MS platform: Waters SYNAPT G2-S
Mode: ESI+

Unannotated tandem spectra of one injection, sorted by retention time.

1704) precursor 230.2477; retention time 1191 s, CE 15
mz,intensity
107.0044,40
107.0752,42
110.0853,55
111.0594,40
118.0820,42
129.0632,39
143.0480,51
146.0972,40
158.0920,43
174.1143,42
204.1425,66
212.2339,100
230.2438,56
230.2507,42

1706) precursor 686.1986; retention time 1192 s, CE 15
mz,intensity
147.0657,41
207.0329,46
221.0842,52
222.0848,21
266.9995,32
281.0504,29
283.0455,25
341.0177,100
342.0173,59
343.0153,61
357.0680,25
429.0894,26
430.0893,26
431.0826,28

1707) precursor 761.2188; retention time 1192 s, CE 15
mz,intensity
147.0656,56
148.0671,26
207.0323,46
221.0865,28
222.0872,23
281.0496,89
282.0527,72
283.0484,100
284.0525,24
341.0147,34
341.0225,23
343.0077,22
343.0191,25
431.0882,28

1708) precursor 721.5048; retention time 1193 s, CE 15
mz,intensity
103.1430,90
114.8941,88
149.1195,100
157.1599,54
233.1683,32
245.1362,30
262.7614,31
264.7607,32
273.8036,39
353.1238,46
386.2303,29
654.8401,54
695.5434,30
703.6749,40

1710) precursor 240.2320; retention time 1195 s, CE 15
mz,intensity
100.9555,41
110.0858,54
123.1003,54
128.0590,41
136.0849,63
142.0807,46
144.0902,56
145.0763,41
159.0937,50
165.1386,41
205.1213,54
222.0613,85
223.2150,50
240.2298,100

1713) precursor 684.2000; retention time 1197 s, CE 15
mz,intensity
147.0657,18
207.0300,17
221.0841,42
266.9992,29
281.0508,25
324.9851,13
341.0170,100
342.0180,28
343.0153,14
355.0696,26
400.9839,12
429.0873,45
430.0858,19
684.1978,13

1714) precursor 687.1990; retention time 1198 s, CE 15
mz,intensity
137.8519,31
207.0324,39
221.0821,27
266.9966,31
283.0502,16
341.0209,25
342.0167,38
343.0159,100
344.0140,24
355.0739,26
357.0695,20
429.0870,23
430.0884,17
431.0836,40

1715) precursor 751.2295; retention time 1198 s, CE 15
mz,intensity
112.8958,83
114.8928,44
133.0829,59
136.1567,100
201.0262,37
233.2216,35
307.2244,37
320.7159,70
388.0214,38
439.2166,45
474.3821,39
496.4470,35
679.3503,36
749.4012,38

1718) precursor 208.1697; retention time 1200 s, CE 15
mz,intensity
148.0746,5
151.0968,6
162.0882,6
162.0927,8
176.1061,24
176.1116,6
177.1130,11
178.1207,33
178.1248,16
192.1384,76
193.1451,63
193.1670,4
194.1498,5
208.1690,100

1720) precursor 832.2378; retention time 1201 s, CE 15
mz,intensity
147.0662,23
207.0326,22
221.0844,54
266.9988,32
281.0459,30
281.0521,70
282.0535,18
283.0482,12
341.0155,27
342.0181,11
355.0695,100
356.0705,34
357.0677,20
400.9825,14

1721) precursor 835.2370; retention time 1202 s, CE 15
mz,intensity
149.0459,18
221.0850,40
222.0870,24
266.9986,22
281.0503,38
282.0552,26
283.0467,25
283.0538,18
342.0222,21
343.0127,22
355.0680,64
356.0688,100
357.0614,18
357.0686,39

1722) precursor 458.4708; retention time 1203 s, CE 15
mz,intensity
135.0985,5
198.2189,9
212.2353,28
212.2422,23
240.2704,11
254.2798,8
366.4042,46
366.4138,43
367.4108,26
367.4212,21
371.2963,7
442.4132,6
444.7453,9
458.4691,100

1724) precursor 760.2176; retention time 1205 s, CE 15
mz,intensity
147.0656,33
149.0462,17
207.0332,21
221.0865,23
281.0504,100
282.0517,64
283.0453,20
283.0530,24
341.0172,41
342.0205,20
343.0150,30
355.0693,17
505.1057,19
760.2213,17

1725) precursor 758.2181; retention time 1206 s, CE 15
mz,intensity
147.0657,25
207.0327,14
221.0849,26
281.0509,100
282.0522,21
283.0495,13
326.9657,17
341.0163,40
342.0184,14
343.0170,12
355.0684,18
415.0349,14
429.0896,11
758.2224,9

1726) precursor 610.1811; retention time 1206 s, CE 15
mz,intensity
147.0655,22
221.0838,47
266.9991,70
267.9980,15
268.9963,10
281.0513,51
282.0501,9
326.9679,7
355.0688,100
356.0698,33
357.0686,20
400.9773,8
400.9855,12
415.0351,7

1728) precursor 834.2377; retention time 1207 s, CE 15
mz,intensity
147.0658,33
221.0851,60
266.9979,45
267.9978,22
281.0516,100
282.0513,44
283.0496,34
326.9621,20
342.0204,35
343.0128,27
355.0636,73
355.0723,67
356.0701,72
357.0675,100

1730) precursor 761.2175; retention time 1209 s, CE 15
mz,intensity
147.0632,15
207.0333,23
221.0813,16
222.0842,16
281.0460,58
281.0529,46
282.0521,64
283.0508,100
341.0178,32
342.0167,29
343.0120,16
357.0639,20
417.0331,16
761.2269,16

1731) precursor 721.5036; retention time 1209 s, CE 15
mz,intensity
114.8936,46
253.0048,56
255.9764,100
272.1046,87
310.3126,44
327.0843,53
430.3720,55
509.3464,64
509.5575,52
548.1505,45
556.2166,76
605.6119,68
608.1526,68
695.6001,47

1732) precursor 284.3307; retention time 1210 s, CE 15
mz,intensity
152.0232,3
158.0452,3
167.9438,2
183.1749,3
223.0975,2
224.9373,4
229.1674,2
244.9709,3
247.0070,3
248.9584,2
253.9732,2
266.9929,3
267.9997,2
284.3304,100

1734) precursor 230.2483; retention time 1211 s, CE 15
mz,intensity
129.0285,61
144.0829,100
147.0899,51
158.0838,57
181.0872,97
186.0705,57
187.1110,65
191.9987,65
200.1541,78
201.0425,77
201.0486,61
204.1490,78
212.2344,62
230.2458,100

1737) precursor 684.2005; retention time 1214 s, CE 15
mz,intensity
147.0665,23
207.0330,43
221.0834,33
222.0856,10
266.9990,25
281.0497,30
341.0172,100
342.0181,33
343.0144,16
355.0697,41
357.0655,10
429.0869,45
430.0840,15
431.0811,9

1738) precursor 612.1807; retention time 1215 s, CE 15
mz,intensity
147.0647,44
221.0835,47
222.0840,41
223.0808,38
266.9954,48
267.0012,66
268.0022,38
268.9969,45
281.0492,47
283.0507,47
355.0683,100
356.0690,93
357.0595,38
357.0730,44

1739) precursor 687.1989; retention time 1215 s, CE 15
mz,intensity
147.0657,44
221.0869,46
268.9998,31
281.0492,35
325.9870,33
341.0112,73
342.0144,45
343.0122,100
343.0197,63
344.0153,67
355.0702,42
357.0671,40
431.0870,51
432.0851,41

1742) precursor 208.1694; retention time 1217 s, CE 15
mz,intensity
122.0595,4
123.0664,4
135.0692,4
162.0905,22
163.1006,5
165.1133,5
176.1078,18
177.1141,18
178.1227,51
192.1390,96
193.1442,78
193.1708,6
194.1498,6
208.1692,100

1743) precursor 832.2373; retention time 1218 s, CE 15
mz,intensity
147.0662,25
207.0319,22
221.0850,31
266.9992,31
267.9970,13
281.0509,65
282.0517,19
326.9626,13
341.0123,14
341.0218,11
355.0681,100
356.0691,23
357.0667,21
415.0366,10

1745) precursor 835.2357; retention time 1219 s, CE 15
mz,intensity
147.0650,31
221.0858,72
266.9962,31
268.0000,24
281.0495,66
282.0516,28
283.0474,31
341.0153,32
355.0692,98
356.0681,74
356.0775,33
357.0678,100
358.0651,40
835.2466,24

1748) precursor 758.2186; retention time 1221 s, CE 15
mz,intensity
147.0663,27
207.0323,20
221.0837,30
266.9970,12
281.0509,100
282.0502,23
283.0479,12
326.9643,18
341.0156,46
342.0202,12
355.0699,18
415.0310,8
429.0867,12
503.1041,14

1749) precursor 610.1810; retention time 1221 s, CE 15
mz,intensity
147.0651,18
221.0840,47
222.0836,8
250.9645,8
266.9985,79
267.9989,17
268.9991,9
281.0519,51
326.9673,9
355.0689,100
356.0714,35
357.0670,30
400.9809,16
415.0339,9

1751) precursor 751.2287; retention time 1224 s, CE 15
mz,intensity
112.8946,58
142.0765,59
188.8262,48
199.1242,53
259.1802,48
329.0202,66
474.3751,71
474.3836,52
502.0960,56
514.4071,67
551.3224,48
695.5181,52
696.8214,55
751.2327,100

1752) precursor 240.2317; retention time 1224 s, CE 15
mz,intensity
124.0257,45
135.0930,85
139.0763,100
140.1451,58
146.0862,47
146.0972,57
150.1287,79
157.0877,45
183.1069,43
186.1298,60
198.0909,60
201.0482,58
221.1238,45
240.2334,91

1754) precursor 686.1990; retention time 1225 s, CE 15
mz,intensity
147.0647,29
207.0318,46
221.0836,49
223.0814,33
266.9963,39
341.0175,100
342.0198,75
343.0157,77
355.0700,38
356.0704,30
357.0665,26
429.0858,33
430.0870,64
431.0818,44

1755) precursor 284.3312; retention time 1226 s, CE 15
mz,intensity
108.0795,4
112.0407,2
127.0007,3
133.1035,3
147.1010,2
170.0923,4
178.9625,4
181.1691,3
182.0923,2
190.1318,3
202.9115,5
216.8706,3
252.9660,6
284.3312,100

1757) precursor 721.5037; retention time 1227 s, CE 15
mz,intensity
116.1141,38
116.9278,35
240.2329,45
292.3077,35
322.7172,44
398.7510,42
401.3058,36
503.1762,55
529.9614,42
532.1757,44
562.5192,36
562.5656,48
694.3717,43
721.5084,100

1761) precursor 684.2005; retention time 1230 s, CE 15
mz,intensity
147.0654,22
207.0328,44
221.0849,41
266.9978,26
281.0504,26
341.0175,100
342.0182,35
343.0138,21
355.0616,12
355.0695,39
356.0684,14
429.0866,49
430.0886,22
431.0887,13

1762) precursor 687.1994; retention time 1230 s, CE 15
mz,intensity
207.0334,49
209.0311,40
223.0815,36
267.0021,33
283.0503,54
341.0152,65
342.0099,41
342.0203,57
343.0077,43
343.0177,100
344.0163,44
357.0599,33
431.0840,47
432.0885,49

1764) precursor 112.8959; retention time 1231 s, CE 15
mz,intensity
102.8688,52
103.7243,100

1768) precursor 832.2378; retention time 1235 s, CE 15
mz,intensity
147.0663,27
207.0333,14
221.0842,62
222.0872,13
267.0002,26
281.0504,96
282.0476,12
326.9636,11
341.0180,25
355.0679,100
355.0761,28
356.0686,29
357.0654,16
832.2423,17

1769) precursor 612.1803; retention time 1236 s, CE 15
mz,intensity
147.0648,37
221.0856,75
223.0814,29
266.9972,98
268.9992,40
281.0493,31
282.0474,48
283.0541,42
355.0683,62
356.0659,58
356.0745,35
357.0658,100
357.0767,30
402.9819,46

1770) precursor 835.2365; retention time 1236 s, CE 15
mz,intensity
147.0653,44
207.0313,40
227.9142,45
281.0498,81
282.0513,73
283.0486,36
343.0144,38
355.0699,100
356.0703,98
357.0621,43
357.0692,57
358.0685,45
415.0353,35
835.2240,39

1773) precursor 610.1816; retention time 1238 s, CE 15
mz,intensity
147.0659,29
221.0846,52
222.0838,10
250.9676,11
266.9994,73
267.9969,14
281.0505,49
282.0519,14
326.9676,10
355.0694,100
356.0710,25
357.0608,10
357.0691,11
400.9854,15

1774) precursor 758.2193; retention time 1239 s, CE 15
mz,intensity
147.0658,31
149.0444,13
207.0321,17
221.0844,37
281.0510,100
282.0469,14
282.0529,22
326.9629,16
341.0169,49
342.0169,22
355.0697,17
415.0371,19
429.0833,12
758.2136,17

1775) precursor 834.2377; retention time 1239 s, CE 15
mz,intensity
147.0668,37
158.8620,21
207.0317,29
221.0836,52
266.9991,35
267.9998,17
281.0510,99
282.0521,20
341.0161,37
355.0691,100
356.0632,21
356.0723,52
357.0605,17
357.0715,19

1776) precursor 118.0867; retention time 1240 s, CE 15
mz,intensity
118.0845,100

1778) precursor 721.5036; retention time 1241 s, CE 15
mz,intensity
114.8940,65
126.0346,53
152.1796,100
178.8725,48
272.0182,42
418.2806,37
482.7188,36
502.7256,40
618.2769,52
660.0049,38
664.9170,45
707.8612,48
708.6017,45
721.5045,52

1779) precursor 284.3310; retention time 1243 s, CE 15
mz,intensity
133.0791,3
167.1563,3
178.9988,3
194.0465,3
210.9910,3
212.1222,3
224.9154,4
228.2323,3
231.1470,4
239.1836,3
240.2297,8
250.9693,12
268.0016,3
284.3303,100

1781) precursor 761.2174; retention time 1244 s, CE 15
mz,intensity
147.0658,39
221.0869,34
223.0789,31
281.0506,100
282.0494,90
282.0573,33
283.0495,39
284.0473,45
342.0204,32
355.0753,29
416.0361,39
417.0332,32
431.0849,34
761.2202,35

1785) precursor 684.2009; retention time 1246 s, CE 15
mz,intensity
147.0658,16
207.0328,37
221.0852,40
266.9988,27
281.0514,29
324.9828,11
341.0180,100
342.0171,25
343.0156,20
355.0707,31
429.0790,11
429.0883,39
430.0867,17
684.2092,12

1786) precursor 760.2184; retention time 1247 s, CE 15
mz,intensity
147.0667,37
207.0309,22
221.0817,30
221.0878,18
222.0882,14
281.0510,100
282.0526,54
283.0500,62
341.0116,31
341.0196,33
342.0175,35
343.0121,24
355.0663,14
760.2205,17

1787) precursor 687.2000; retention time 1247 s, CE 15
mz,intensity
147.0690,23
207.0326,22
221.0862,51
223.0814,25
267.0018,52
268.9965,54
341.0154,100
342.0189,100
343.0174,71
344.0175,29
357.0695,34
401.9913,36
429.0799,22
431.0852,74

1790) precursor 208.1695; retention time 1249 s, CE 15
mz,intensity
151.0966,3
162.0905,23
162.0955,5
163.0939,5
163.1018,3
165.1146,8
176.1080,18
177.1149,19
178.1224,51
179.1226,3
192.1383,100
193.1442,73
194.1484,7
208.1702,88

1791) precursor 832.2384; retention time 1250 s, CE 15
mz,intensity
147.0647,16
207.0327,16
221.0831,40
222.0849,12
266.9987,33
281.0510,80
341.0114,11
341.0195,21
355.0685,100
356.0659,16
356.0736,15
357.0685,12
400.9818,12
832.2373,13

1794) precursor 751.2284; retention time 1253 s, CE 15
mz,intensity
112.8953,100
139.9114,51
176.8764,99
196.8509,47
236.1507,54
260.7617,64
269.7241,64
398.7508,65
483.1688,60
565.2686,54
603.3281,68
712.4212,69
717.3277,53
738.5393,49

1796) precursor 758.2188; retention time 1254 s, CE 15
mz,intensity
147.0656,20
207.0332,17
221.0844,39
281.0511,100
282.0527,24
283.0491,17
326.9647,16
341.0176,43
343.0157,11
355.0682,15
415.0354,18
429.0884,10
503.1083,10
758.2283,11

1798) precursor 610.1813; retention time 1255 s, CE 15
mz,intensity
130.0801,24
147.0679,12
221.0789,12
221.0843,38
266.9982,74
267.9988,14
281.0468,21
281.0523,38
282.0537,15
326.9618,13
355.0699,100
356.0706,26
357.0693,25
400.9857,15

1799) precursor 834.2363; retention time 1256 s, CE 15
mz,intensity
147.0636,18
221.0845,61
222.0865,23
266.9952,26
267.0017,28
268.9962,19
281.0505,77
282.0519,40
283.0468,55
341.0157,23
343.0142,20
355.0680,100
356.0664,35
357.0711,46

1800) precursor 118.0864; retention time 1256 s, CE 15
mz,intensity
118.0821,100

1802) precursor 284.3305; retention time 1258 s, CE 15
mz,intensity
101.1151,4
125.8618,4
142.1754,3
159.0668,3
168.0855,12
179.1460,4
184.8263,3
220.1074,3
237.8506,3
241.2045,6
250.9640,9
254.0631,3
256.7148,4
284.3300,100

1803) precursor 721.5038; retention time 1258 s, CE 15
mz,intensity
112.8979,20
114.8941,21
138.1324,14
160.8995,12
184.0764,13
261.2662,12
283.2628,20
287.2625,18
383.3950,15
471.3692,15
509.7174,17
560.3635,15
568.3421,23
721.5029,100

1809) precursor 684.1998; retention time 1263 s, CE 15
mz,intensity
147.0655,31
207.0326,46
221.0852,44
266.9995,31
281.0508,42
341.0177,100
342.0177,30
343.0135,18
355.0683,38
400.9830,18
429.0868,55
430.0900,29
431.0857,14
684.2007,13

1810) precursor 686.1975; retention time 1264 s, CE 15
mz,intensity
147.0663,31
221.0847,55
266.9999,25
282.0533,28
341.0173,100
342.0137,57
342.0233,38
343.0143,76
343.0233,34
355.0677,27
429.0818,28
429.0899,27
430.0900,78
431.0848,67

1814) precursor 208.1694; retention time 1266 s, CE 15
mz,intensity
137.0831,8
148.0789,6
149.0820,5
151.1021,9
162.0909,22
165.1135,7
176.1075,18
177.1153,12
178.1198,15
178.1250,19
192.1383,80
193.1451,59
194.1491,12
208.1692,100

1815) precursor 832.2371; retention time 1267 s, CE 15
mz,intensity
147.0672,25
207.0301,14
207.0356,14
221.0850,61
266.9970,32
281.0511,73
282.0508,26
341.0150,24
355.0685,100
356.0709,22
357.0717,16
415.0353,15
429.0886,13
832.2369,28

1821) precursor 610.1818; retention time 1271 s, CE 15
mz,intensity
147.0665,21
221.0837,39
221.0912,9
266.9982,64
267.9982,17
281.0493,58
282.0540,9
326.9652,15
355.0683,100
356.0712,48
357.0625,10
357.0730,11
358.0710,9
400.9819,13

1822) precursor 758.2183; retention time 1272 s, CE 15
mz,intensity
147.0661,17
207.0323,21
221.0847,20
266.9959,10
281.0503,100
282.0509,17
283.0474,11
326.9641,20
341.0176,41
342.0181,16
343.0117,9
355.0694,19
415.0325,13
503.1027,12

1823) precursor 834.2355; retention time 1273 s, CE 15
mz,intensity
221.0844,77
222.0843,25
267.0011,32
268.0021,39
281.0502,100
282.0514,28
327.9684,19
341.0164,25
355.0686,94
355.0801,18
356.0703,63
357.0699,50
358.0662,24
834.2452,24

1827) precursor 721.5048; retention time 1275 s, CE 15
mz,intensity
109.0883,100
185.1392,18
290.7683,16
368.9420,21
370.7135,19
422.3349,16
499.1559,22
524.7021,23
548.1605,18
570.0348,16
652.0368,19
696.4787,21
703.6282,18
721.5101,27

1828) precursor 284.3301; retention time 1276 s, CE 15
mz,intensity
109.1008,3
122.9135,68
130.0769,4
177.0871,3
183.1087,4
192.9772,3
200.1401,4
226.2175,4
250.9728,4
257.0755,3
268.2991,3
271.2159,3
271.3079,3
284.3316,100

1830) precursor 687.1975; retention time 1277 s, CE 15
mz,intensity
147.0660,65
207.0303,56
209.0318,50
221.0838,100
222.0856,50
223.0832,50
266.9980,43
267.9980,47
341.0146,72
341.0244,50
343.0159,81
344.0162,69
431.0931,56
432.0860,58

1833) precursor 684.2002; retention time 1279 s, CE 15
mz,intensity
147.0657,20
207.0320,32
221.0843,32
266.9986,32
281.0525,19
324.9844,11
341.0177,100
342.0178,23
343.0144,14
355.0680,18
400.9842,13
429.0886,52
430.0845,12
431.0881,12

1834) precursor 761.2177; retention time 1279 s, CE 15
mz,intensity
221.0845,31
225.0431,21
281.0491,100
281.0561,26
282.0504,87
283.0461,31
283.0596,25
284.0460,34
328.9635,25
342.0198,27
343.0158,54
356.0717,25
431.0888,42
432.0879,32

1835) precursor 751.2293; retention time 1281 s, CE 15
mz,intensity
112.8965,45
121.1007,36
160.9001,42
176.8734,54
204.0865,33
268.2607,36
283.1229,35
296.7932,37
334.7228,68
445.4919,34
455.7618,39
589.7723,38
745.4571,52
751.2337,100

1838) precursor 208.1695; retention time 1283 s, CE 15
mz,intensity
151.0993,5
152.1075,4
162.0913,22
163.0995,6
176.1066,26
177.1067,4
177.1156,13
178.1230,45
179.1202,5
179.1274,4
192.1383,82
193.1444,50
194.1490,6
208.1689,100

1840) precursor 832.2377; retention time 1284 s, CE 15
mz,intensity
147.0656,17
207.0319,14
221.0839,51
222.0846,14
266.9980,25
281.0500,73
282.0509,18
326.9670,15
334.3564,13
341.0147,23
355.0686,100
356.0707,30
357.0636,27
400.9792,11

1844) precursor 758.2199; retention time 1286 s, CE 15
mz,intensity
147.0653,26
207.0315,17
221.0806,15
221.0879,17
281.0503,100
282.0502,22
283.0464,15
326.9637,17
341.0176,45
355.0691,18
415.0370,18
429.0874,15
503.1054,18
758.2164,12

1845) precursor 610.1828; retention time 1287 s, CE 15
mz,intensity
147.0653,20
221.0853,47
222.0849,18
266.9974,55
268.9918,14
281.0495,67
283.0475,9
326.9648,15
355.0683,100
356.0693,33
400.9783,10
400.9885,13
415.0436,11
610.1891,10

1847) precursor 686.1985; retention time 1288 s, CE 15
mz,intensity
147.0657,35
207.0324,43
221.0834,49
266.9997,26
267.9990,25
281.0504,35
341.0178,93
342.0161,100
343.0163,76
344.0168,23
355.0716,24
357.0671,33
430.0862,47
431.0892,43

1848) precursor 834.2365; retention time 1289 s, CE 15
mz,intensity
147.0690,24
207.0332,22
221.0842,54
266.9984,36
281.0501,77
282.0517,27
283.0454,19
326.9647,18
341.0172,26
342.0218,23
355.0706,100
356.0696,31
357.0623,30
834.2358,21

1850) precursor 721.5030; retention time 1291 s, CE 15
mz,intensity
112.8972,48
243.9615,41
284.0020,100
390.1707,39
426.1088,38
473.1822,44
515.1075,39
564.6124,39
569.2947,42
616.7780,40
644.1320,38
706.0166,39
708.1527,47
721.5005,44

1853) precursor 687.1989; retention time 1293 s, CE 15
mz,intensity
207.0288,25
209.0276,19
221.0798,24
221.0876,20
266.9998,22
341.0146,34
342.0170,26
343.0149,100
355.0671,23
357.0724,21
431.0831,40
432.0909,29
461.1729,26
687.2043,27

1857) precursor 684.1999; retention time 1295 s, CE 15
mz,intensity
147.0665,33
207.0319,33
221.0844,33
266.9987,32
281.0482,19
324.9840,22
341.0178,100
342.0131,16
342.0210,18
343.0148,25
355.0677,41
356.0716,14
429.0876,46
430.0892,14

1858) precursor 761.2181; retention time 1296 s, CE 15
mz,intensity
147.0680,48
207.0321,31
209.0296,31
221.0883,48
267.0003,33
281.0469,82
282.0519,100
283.0451,66
283.0538,49
341.0182,41
342.0146,51
343.0147,56
344.0140,26
356.0699,29

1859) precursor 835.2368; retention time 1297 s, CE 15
mz,intensity
154.9191,40
207.0352,35
221.0859,94
266.9952,42
267.0028,41
268.9971,32
281.0508,100
282.0482,42
283.0554,28
341.0161,27
342.0182,39
355.0640,42
356.0680,59
357.0659,68

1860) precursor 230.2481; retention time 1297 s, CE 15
mz,intensity
124.0878,100
126.1303,79
129.0705,85
141.0689,68
151.1164,71
157.0629,68
168.0598,62
172.0383,82
174.1037,79
178.1181,94
189.1114,68
215.0813,62
215.1487,71
230.2451,88

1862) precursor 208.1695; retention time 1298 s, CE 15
mz,intensity
162.0934,11
163.0935,4
165.1145,4
176.1074,20
176.1120,6
177.1122,8
177.1169,7
178.1167,12
178.1233,30
192.1386,74
193.1449,39
193.1499,18
194.1467,5
208.1697,100

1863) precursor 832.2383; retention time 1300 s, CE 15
mz,intensity
147.0653,16
207.0312,36
221.0854,63
266.9981,39
281.0505,96
282.0489,13
326.9649,19
341.0150,39
355.0606,20
355.0694,100
356.0697,57
357.0688,24
415.0369,13
832.2360,17

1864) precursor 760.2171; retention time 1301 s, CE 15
mz,intensity
147.0655,37
207.0295,19
221.0849,33
281.0446,29
281.0519,100
282.0497,33
283.0474,64
326.9639,16
341.0121,23
341.0193,40
342.0197,25
343.0172,18
415.0340,15
760.2191,18

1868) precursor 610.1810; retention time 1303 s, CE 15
mz,intensity
147.0662,31
221.0840,50
266.9988,62
267.9999,13
268.9954,10
281.0508,66
282.0538,12
283.0491,15
326.9651,18
355.0689,100
356.0698,27
357.0651,13
400.9810,23
401.9824,11

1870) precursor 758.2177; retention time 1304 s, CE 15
mz,intensity
147.0652,29
207.0322,19
221.0841,29
266.9991,12
281.0509,100
282.0491,23
283.0500,11
326.9631,15
341.0166,46
342.0178,11
355.0689,16
415.0349,16
429.0862,17
503.1049,15

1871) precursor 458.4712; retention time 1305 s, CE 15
mz,intensity
124.1195,3
196.1546,26
198.2237,6
199.2274,6
212.2335,15
212.2408,19
228.1678,4
366.4067,69
367.4110,27
367.4211,4
368.4141,5
432.2603,5
434.2272,7
458.4678,100

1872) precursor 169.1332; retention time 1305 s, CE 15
mz,intensity
112.0643,34
124.0750,36
139.1217,34
151.0873,34
153.1362,48
153.1397,100
166.0657,43
169.1299,72
169.1351,49

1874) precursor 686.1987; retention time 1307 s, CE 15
mz,intensity
147.0645,51
207.0313,47
208.0319,29
221.0851,80
341.0169,100
342.0157,95
343.0081,29
343.0152,79
355.0688,32
356.0693,35
357.0698,41
429.0845,43
430.0885,39
431.0848,86
